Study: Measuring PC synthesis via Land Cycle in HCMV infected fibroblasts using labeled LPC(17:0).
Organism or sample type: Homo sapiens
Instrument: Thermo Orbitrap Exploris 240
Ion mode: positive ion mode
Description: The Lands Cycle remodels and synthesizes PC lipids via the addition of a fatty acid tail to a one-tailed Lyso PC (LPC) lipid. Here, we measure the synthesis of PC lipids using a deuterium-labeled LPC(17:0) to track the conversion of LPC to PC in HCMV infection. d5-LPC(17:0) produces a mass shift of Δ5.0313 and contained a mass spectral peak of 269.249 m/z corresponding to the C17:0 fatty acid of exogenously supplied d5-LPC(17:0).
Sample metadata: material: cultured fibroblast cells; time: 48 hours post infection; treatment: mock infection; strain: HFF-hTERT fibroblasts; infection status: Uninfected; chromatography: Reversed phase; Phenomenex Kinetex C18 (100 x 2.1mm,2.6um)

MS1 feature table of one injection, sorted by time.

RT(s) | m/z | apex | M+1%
413 | 423.2146 | 2.2e5 | -
413 | 805.6130 | 1.9e5 | -
413 | 766.5960 | 6.5e5 | 35
413 | 727.0386 | 5.9e5 | 73
413 | 399.1779 | 3.4e5 | -
413 | 1412.0693 | 3.3e5 | 61
413 | 688.5275 | 2.6e5 | -
413 | 826.5958 | 2.3e5 | -
414 | 802.5361 | 6.5e5 | 75
414 | 767.5389 | 6.1e5 | -
414 | 394.2225 | 6.1e5 | -
414 | 690.5436 | 5.4e5 | -
414 | 834.5858 | 4.1e5 | -
414 | 783.6455 | 3.5e5 | 70
414 | 612.1828 | 1.9e5 | -
415 | 810.5272 | 8.1e5 | -
415 | 726.5066 | 5.1e5 | 59
415 | 717.5269 | 3.0e5 | -
415 | 404.2066 | 2.6e5 | -
415 | 790.4899 | 2.5e5 | -
415 | 772.5462 | 2.4e5 | -
415 | 510.4877 | 8.1e5 | 35
415 | 532.4700 | 4.9e5 | -
415 | 798.5623 | 3.6e5 | -
415 | 752.5740 | 2.4e5 | -
416 | 1249.8164 | 7.3e5 | 69
416 | 611.6085 | 4.6e5 | -
416 | 728.0442 | 4.2e5 | -
416 | 813.4975 | 3.7e5 | -
416 | 441.2247 | 2.6e5 | -
416 | 933.5437 | 2.4e5 | -
416 | 835.5302 | 2.4e5 | -
416 | 908.6136 | 4.3e5 | -
416 | 804.6098 | 3.6e5 | -
416 | 209.1172 | 2.4e5 | -
417 | 751.5708 | 7.1e5 | -
417 | 830.5703 | 6.9e5 | 64
417 | 693.6133 | 5.0e5 | -
417 | 651.5665 | 2.5e5 | -
418 | 834.5252 | 5.4e5 | -
418 | 811.5309 | 4.4e5 | -
418 | 790.5487 | 4.3e5 | -
418 | 643.5706 | 4.8e5 | -
419 | 628.5504 | 7.7e5 | -
419 | 818.5698 | 6.0e5 | -
419 | 741.0535 | 5.8e5 | 89
419 | 839.5148 | 4.6e5 | -
419 | 668.6174 | 4.0e5 | -
419 | 418.2591 | 3.8e5 | -
419 | 368.3887 | 3.2e5 | -
420 | 786.5031 | 6.6e5 | -
420 | 858.5257 | 5.8e5 | -
420 | 1496.0658 | 3.5e5 | -
420 | 1488.0965 | 7.9e5 | 102
420 | 1444.0351 | 7.2e5 | -
420 | 1437.1380 | 7.0e5 | -
420 | 739.5713 | 6.5e5 | -
420 | 657.5854 | 6.2e5 | -
420 | 761.5902 | 6.0e5 | -
420 | 385.3465 | 5.8e5 | -
420 | 717.5642 | 5.4e5 | -
420 | 1446.0471 | 4.3e5 | -
421 | 1486.0849 | 5.7e5 | -
421 | 716.5568 | 5.9e5 | -
421 | 816.5043 | 3.3e5 | -
422 | 638.6082 | 5.8e5 | -
424 | 677.5824 | 7.9e5 | -
424 | 762.6016 | 6.7e5 | -
424 | 759.2229 | 6.0e5 | -
424 | 478.3163 | 5.6e5 | -
426 | 1480.0399 | 4.5e5 | -
427 | 664.6232 | 4.2e5 | -
428 | 1496.0695 | 8.2e5 | 59
428 | 1432.0336 | 5.9e5 | -
428 | 1259.7950 | 5.7e5 | -
428 | 704.5568 | 7.8e5 | -
428 | 1472.0658 | 5.3e5 | -
429 | 436.2693 | 8.8e5 | -
429 | 376.2119 | 6.2e5 | -
429 | 1280.8577 | 7.5e5 | -
429 | 828.5511 | 6.4e5 | -
430 | 524.5035 | 7.7e5 | -
431 | 710.5117 | 7.4e5 | -
431 | 1478.1179 | 6.1e5 | 87
431 | 903.5951 | 4.5e5 | -
431 | 848.5393 | 7.7e5 | -
431 | 358.2014 | 6.1e5 | -
432 | 1549.1026 | 3.8e5 | -
433 | 610.1843 | 7.0e5 | -
433 | 913.5773 | 6.1e5 | 65
433 | 796.5261 | 5.9e5 | 46
433 | 843.6316 | 3.6e5 | -
433 | 1357.8336 | 5.1e5 | 122
433 | 413.2660 | 2.4e5 | -
434 | 1556.0836 | 7.9e5 | 85
434 | 726.5050 | 6.7e5 | -
434 | 1578.0717 | 4.2e5 | 143
434 | 1513.1046 | 4.1e5 | -
434 | 1504.1333 | 3.3e5 | 117
435 | 698.5126 | 7.1e5 | 53
